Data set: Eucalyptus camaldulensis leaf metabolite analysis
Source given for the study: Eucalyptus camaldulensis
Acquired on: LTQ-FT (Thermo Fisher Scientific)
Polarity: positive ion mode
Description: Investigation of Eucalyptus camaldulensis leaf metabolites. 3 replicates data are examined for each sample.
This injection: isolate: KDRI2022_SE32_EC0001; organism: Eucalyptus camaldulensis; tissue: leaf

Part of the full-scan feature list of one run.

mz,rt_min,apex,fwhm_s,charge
427.193,33.70,1.5e4,4,-
671.219,33.73,5.4e4,14,1
667.298,33.75,2.8e4,9,1
693.201,33.75,1.7e4,11,-
311.995,33.75,1.4e4,6,-
688.246,33.75,1.2e4,9,-
517.301,33.75,1.2e4,8,-
539.283,33.78,4.4e4,10,1
534.328,33.78,3.3e4,7,-
499.291,33.78,1.8e4,10,-
585.124,33.78,1.8e4,10,-
400.131,33.78,1.5e4,9,-
485.131,33.78,1.3e4,7,-
671.159,33.78,1.2e4,13,-
308.002,33.80,4.8e4,9,-
422.239,33.80,2.8e4,11,-
453.171,33.80,2.4e4,11,-
427.182,33.80,1.7e4,12,-
405.212,33.80,1.4e4,15,-
948.337,33.80,1.2e4,9,-
249.206,33.80,1.2e4,24,-
235.177,33.84,6.0e4,51,-
399.118,33.84,5.1e4,11,1
341.095,33.84,3.3e4,12,2
1143.339,33.84,3.3e4,9,-
1138.384,33.84,3.2e4,9,1
399.126,33.84,2.6e4,16,-
543.171,33.84,2.6e4,9,-
578.186,33.84,2.2e4,12,-
271.188,33.84,2.1e4,43,-
578.200,33.84,2.1e4,11,-
580.156,33.84,2.0e4,8,-
561.182,33.84,1.9e4,11,-
535.216,33.84,1.7e4,11,-
645.135,33.84,1.5e4,9,-
551.140,33.84,1.3e4,9,-
395.194,33.84,1.2e4,11,-
373.213,33.87,2.5e4,9,-
1169.458,33.87,2.1e4,14,1
399.134,33.87,1.9e4,11,-
